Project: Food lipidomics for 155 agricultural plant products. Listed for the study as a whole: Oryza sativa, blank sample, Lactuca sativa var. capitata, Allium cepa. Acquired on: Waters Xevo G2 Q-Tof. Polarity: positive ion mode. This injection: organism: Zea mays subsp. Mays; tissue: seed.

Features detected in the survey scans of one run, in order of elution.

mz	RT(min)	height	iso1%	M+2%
205.0900	0.60	9.6e2	-	-
225.1469	0.60	8.1e2	-	-
261.1514	0.60	5.7e2	-	-
213.1136	0.61	1.3e3	-	-
267.1453	0.61	1.1e3	-	-
130.1626	0.62	7.6e2	-	-
215.1313	0.62	7.2e2	-	-
293.2104	0.62	7.2e2	-	-
199.0972	0.62	7.1e2	-	-
218.1381	0.62	6.1e2	-	-
271.1867	0.62	6.0e2	-	-
137.0997	0.62	5.7e2	-	-
246.1710	0.63	9.9e2	-	-
409.2565	0.63	8.7e2	-	-
155.1077	0.64	1.2e3	-	-
155.0691	0.64	7.7e2	-	-
197.1565	0.64	6.8e2	-	-
235.1703	0.64	5.6e2	-	-
255.1586	0.64	1.7e3	-	-
225.1141	0.64	9.2e2	-	-
269.1721	0.64	6.9e2	-	-
155.9748	0.64	6.5e2	-	-
246.1675	0.64	8.7e2	-	-
103.9566	0.64	8.4e2	-	-
182.9836	0.64	6.9e2	-	-
237.1130	0.64	5.7e2	-	-
251.1885	0.65	9.8e2	-	-
255.1213	0.65	8.1e2	-	-
271.1923	0.65	5.9e2	-	-
181.1234	0.65	5.9e2	-	-
274.1683	0.66	1.0e3	-	-
251.1833	0.66	9.8e2	-	-
253.1427	0.66	8.8e2	-	-
271.1585	0.66	8.1e2	-	-
318.1840	0.66	6.6e2	-	-
267.1222	0.66	5.8e2	-	-
229.1459	0.66	1.4e3	-	-
193.1235	0.67	1.1e3	-	-
253.1851	0.67	6.6e2	-	-
195.1413	0.67	9.9e2	-	-
253.1795	0.67	8.6e2	-	-
137.0964	0.67	7.1e2	-	-
244.1550	0.67	1.3e3	-	-
318.1926	0.67	8.9e2	-	-
213.1130	0.68	1.2e3	-	-
288.1821	0.68	1.1e3	-	-
269.2470	0.68	9.6e2	-	-
187.0972	0.68	8.4e2	-	-
248.1553	0.68	6.4e2	-	-
185.0746	0.68	5.8e2	-	-
223.1346	0.69	1.1e3	-	-
125.0577	0.69	7.9e2	-	-
205.0880	0.69	8.9e2	-	-
197.1538	0.69	7.6e2	-	-
225.1120	0.70	1.0e3	-	-
271.1547	0.70	9.6e2	-	-
267.1570	0.70	9.3e2	-	-
251.1763	0.70	8.0e2	-	-
255.1988	0.70	7.5e2	-	-
181.0878	0.70	6.7e2	-	-
151.0965	0.70	1.1e3	-	-
211.0939	0.70	6.5e2	-	-
239.1275	0.71	1.7e3	-	-
246.1706	0.71	1.4e3	-	-
262.1639	0.71	9.6e2	-	-
269.1380	0.71	5.9e2	-	-
297.2453	0.71	5.7e2	-	-
213.1489	0.71	1.5e3	-	-
251.1292	0.71	7.3e2	-	-
213.1502	0.72	1.3e3	-	-
167.1076	0.72	9.6e2	-	-
134.1158	0.72	7.0e2	-	-
193.1472	0.72	5.7e2	-	-
274.1633	0.73	1.3e3	-	-
288.1792	0.73	1.1e3	-	-
344.2803	0.73	7.9e2	-	-
211.0981	0.73	7.3e2	-	-
173.1173	0.73	5.5e2	-	-
185.1202	0.74	1.1e3	-	-
312.2529	0.74	1.0e3	-	-
241.1437	0.74	9.9e2	-	-
225.1503	0.74	7.2e2	-	-
165.0927	0.74	6.9e2	-	-
195.1243	0.74	6.7e2	-	-
189.1136	0.74	6.7e2	-	-
129.1027	0.75	8.7e2	-	-
179.1083	0.75	7.9e2	-	-
231.1553	0.75	6.7e2	-	-
316.2055	0.75	6.2e2	-	-
304.1795	0.75	5.6e2	-	-
279.1559	0.75	2.0e3	-	-
179.1436	0.75	1.5e3	-	-
253.1406	0.75	1.1e3	-	-
195.1002	0.75	9.8e2	-	-
362.2145	0.75	7.4e2	-	-
229.1083	0.75	6.0e2	-	-
190.9586	0.76	1.5e3	-	-
239.1640	0.76	8.4e2	-	-
336.2237	0.76	7.5e2	-	-
211.1039	0.76	6.3e2	-	-
139.0507	0.77	1.2e3	-	-
171.0669	0.77	6.9e2	-	-
218.1381	0.77	6.5e2	-	-
351.1941	0.78	1.2e3	31	-
245.1389	0.78	9.2e2	-	-
276.1443	0.78	5.9e2	-	-
197.1137	0.79	1.4e3	-	-
262.1632	0.79	1.3e3	-	-
151.1128	0.79	9.1e2	-	-
304.1698	0.79	6.6e2	-	-
283.1557	0.79	6.5e2	-	-
134.1203	0.79	6.0e2	-	-
331.2664	0.80	1.5e3	-	-
199.1343	0.80	7.2e2	-	-
253.1828	0.80	6.6e2	-	-
278.2228	0.80	1.2e3	-	-
325.2011	0.80	1.0e3	-	-
111.0825	0.80	8.1e2	-	-
391.2878	0.80	6.3e2	-	-
268.1910	0.80	6.2e2	-	-
270.2025	0.80	6.0e2	-	-
278.2180	0.81	1.6e3	-	-
151.0998	0.81	1.1e3	-	-
244.1491	0.81	9.5e2	-	-
223.1323	0.81	6.5e2	-	-
170.1291	0.81	1.6e3	-	-
179.1463	0.81	1.5e3	-	-
163.1395	0.81	1.2e3	-	-
234.1346	0.81	8.9e2	-	-
344.2756	0.81	7.4e2	-	-
260.1523	0.82	1.5e3	-	-
167.1008	0.82	1.2e3	-	-
304.1766	0.82	6.7e2	-	-
255.1189	0.82	5.8e2	-	-
188.9587	0.82	1.5e3	-	-
312.2568	0.82	7.2e2	-	-
272.1466	0.82	7.2e2	-	-
288.1796	0.83	1.3e3	-	-
269.1368	0.83	8.7e2	-	-
237.1109	0.83	6.3e2	-	-
255.1967	0.83	6.1e2	-	-
157.0868	0.83	1.7e3	-	-
229.1438	0.83	1.4e3	-	-
288.2888	0.83	1.2e3	-	-
223.1361	0.83	8.7e2	-	-
256.1591	0.83	7.0e2	-	-
283.1520	0.83	6.5e2	-	-
187.1007	0.83	5.9e2	-	-
295.1904	0.83	7.9e2	-	-
205.0854	0.84	1.5e3	-	-
241.1080	0.84	7.5e2	-	-
151.0951	0.84	7.4e2	-	-
300.1818	0.84	5.9e2	-	-
220.1550	0.84	5.8e2	-	-
139.0768	0.84	9.6e2	-	-
227.2017	0.84	8.6e2	-	-
195.1211	0.84	8.4e2	-	-
185.0837	0.84	8.2e2	-	-
195.1087	0.84	6.3e2	-	-
295.1847	0.84	5.6e2	-	-
151.1090	0.85	8.3e2	-	-
169.1212	0.85	6.0e2	-	-
262.1683	0.86	8.9e2	-	-
283.1564	0.86	8.0e2	-	-
280.1670	0.86	7.4e2	-	-
175.0943	0.86	6.7e2	-	-
243.1296	0.86	5.9e2	-	-
213.1114	0.86	1.0e3	-	-
239.1302	0.86	1.0e3	-	-
137.0973	0.86	9.2e2	-	-
205.0901	0.87	1.2e3	-	-
195.1026	0.87	1.1e3	-	-
288.2944	0.87	7.3e2	-	-
246.1741	0.87	1.4e3	-	-
225.1155	0.87	1.2e3	-	-
195.1377	0.87	9.9e2	-	-
141.0925	0.87	7.8e2	-	-
127.0784	0.87	7.6e2	-	-
260.1502	0.88	1.5e3	-	-
267.1608	0.88	7.4e2	-	-
185.1214	0.88	6.7e2	-	-
311.1787	0.88	6.2e2	-	-
269.2498	0.89	1.0e3	-	-
274.1638	0.89	9.1e2	-	-
391.2811	0.89	6.5e2	-	-
311.1909	0.89	5.5e2	-	-
293.2092	0.89	8.8e2	-	-
225.1472	0.89	7.0e2	-	-
295.1942	0.89	5.8e2	-	-
225.1124	0.90	1.3e3	-	-
239.1265	0.90	9.3e2	-	-
199.0938	0.90	6.7e2	-	-
246.1417	0.90	7.6e2	-	-
229.1092	0.90	6.3e2	-	-
277.1832	0.90	5.7e2	-	-
211.0984	0.90	9.5e2	-	-
276.1426	0.90	6.1e2	-	-
170.0916	0.90	6.1e2	-	-
245.1375	0.91	9.2e2	-	-
492.4079	0.91	8.4e2	-	-
